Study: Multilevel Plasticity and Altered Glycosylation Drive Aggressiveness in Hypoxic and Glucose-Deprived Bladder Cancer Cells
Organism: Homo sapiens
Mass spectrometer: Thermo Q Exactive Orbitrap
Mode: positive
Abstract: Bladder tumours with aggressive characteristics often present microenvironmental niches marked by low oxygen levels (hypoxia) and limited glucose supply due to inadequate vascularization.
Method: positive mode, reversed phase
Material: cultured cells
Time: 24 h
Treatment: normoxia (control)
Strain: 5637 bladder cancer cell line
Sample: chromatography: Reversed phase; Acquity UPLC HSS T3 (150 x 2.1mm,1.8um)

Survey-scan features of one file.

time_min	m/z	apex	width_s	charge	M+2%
15.56	326.9208	1.2e5	22	-	-
15.56	143.9591	9.2e4	9	-	-
15.56	127.0730	9.1e4	16	-	-
15.56	139.0204	9.0e4	17	-	-
15.56	195.0199	8.9e4	6	-	-
15.56	71.9526	8.0e4	6	-	-
15.58	112.0183	3.6e5	14	-	-
15.58	92.5229	2.0e5	25	-	-
15.58	338.8696	1.6e5	6	-	-
15.58	416.8490	1.5e5	5	-	-
15.58	285.8577	1.3e5	5	-	-
15.58	311.9087	1.3e5	6	-	-
15.58	116.0021	1.3e5	31	-	-
15.58	126.0054	1.2e5	9	-	-
15.58	236.9069	1.2e5	6	-	-
15.58	90.5493	6.9e4	8	-	-
15.60	317.1147	3.8e5	9	-	-
15.60	121.9582	3.7e5	7	-	-
15.60	114.0174	2.8e5	6	-	-
15.60	129.0523	2.7e5	9	-	-
15.60	123.9549	2.5e5	7	-	-
15.60	149.9528	2.3e5	12	-	-
15.60	243.9215	2.1e5	11	-	-
15.60	286.8546	2.1e5	7	-	-
15.60	99.5128	2.0e5	33	-	-
15.60	192.9764	2.0e5	14	-	-
15.60	162.9844	2.0e5	7	-	-
15.60	115.0158	1.9e5	6	-	-
15.60	121.0399	1.6e5	10	-	-
15.60	130.4919	1.6e5	9	-	-
15.60	125.9538	1.5e5	6	-	-
15.60	102.5096	1.4e5	6	-	-
15.60	171.9849	1.4e5	11	-	-
15.60	194.9752	1.4e5	14	-	-
15.60	327.8809	1.3e5	6	-	-
15.60	417.8462	1.3e5	14	-	-
15.60	113.9962	1.3e5	5	-	-
15.60	139.0501	1.2e5	6	-	-
15.60	155.0413	1.2e5	5	-	-
15.60	155.0539	1.2e5	8	-	-
15.60	140.4882	1.1e5	5	-	-
15.60	279.9105	1.1e5	5	-	-
15.60	209.9459	1.0e5	8	-	-
15.60	125.9492	9.4e4	16	-	-
15.60	126.0245	9.3e4	22	-	-
15.60	462.1462	8.4e4	9	-	-
15.60	71.9410	7.9e4	15	-	-
15.60	284.9478	7.7e4	5	-	-
15.62	157.0835	3.7e5	9	-	-
15.62	90.0080	2.8e5	27	-	-
15.62	166.9908	2.7e5	14	-	-
15.62	241.0682	2.3e5	11	-	-
15.62	327.9181	2.1e5	24	-	-
15.62	146.1653	1.9e5	7	-	-
15.62	132.5366	1.6e5	26	-	-
15.62	197.0372	1.4e5	16	-	-
15.62	299.9231	1.4e5	19	-	-
15.62	94.5029	1.3e5	5	-	-
15.62	151.9496	1.3e5	12	-	-
15.62	164.9813	1.2e5	6	-	-
15.62	200.9957	1.1e5	9	-	-
15.62	153.9485	8.0e4	10	-	-
15.64	196.0168	2.8e5	24	-	-
15.64	232.9568	2.8e5	5	-	-
15.64	121.9664	2.6e5	14	-	-
15.64	233.9666	2.6e5	15	-	-
15.64	103.9560	2.3e5	14	-	-
15.64	260.9515	2.2e5	10	-	-
15.64	209.9933	2.2e5	6	-	-
15.64	117.9598	2.0e5	37	-	-
15.64	154.9957	1.9e5	30	-	-
15.64	154.9386	1.7e5	30	-	-
15.64	173.9979	1.6e5	16	-	-
15.64	123.9646	1.3e5	9	-	-
15.64	98.5157	1.2e5	35	-	-
15.64	105.9542	1.2e5	11	-	-
15.64	296.9646	1.2e5	16	-	-
15.64	142.9668	1.1e5	17	-	-
15.64	203.2232	1.1e5	5	-	-
15.64	126.9722	1.0e5	25	-	-
15.64	298.9249	9.6e4	14	-	-
15.64	100.5105	8.1e4	9	-	-
15.64	149.0297	7.5e4	12	-	-
15.64	172.1120	7.5e4	7	-	-
15.66	104.0091	3.0e5	33	-	-
15.66	168.9668	2.6e5	6	-	-
15.66	150.5213	2.5e5	7	-	-
15.66	207.9977	2.5e5	6	-	-
15.66	136.5239	2.4e5	5	-	-
15.66	235.9926	2.4e5	7	-	-
15.66	180.0029	2.3e5	6	-	-
15.66	221.9439	2.3e5	16	-	-
15.66	245.0027	1.8e5	11	-	-
15.66	330.8615	1.4e5	6	-	-
15.66	218.9145	1.3e5	7	-	-
15.66	163.9908	8.2e4	10	-	-
15.66	179.9857	7.9e4	12	-	-
15.68	218.9515	3.1e5	19	-	-
15.68	224.9562	2.7e5	10	-	-
15.68	161.0502	2.6e5	12	-	-
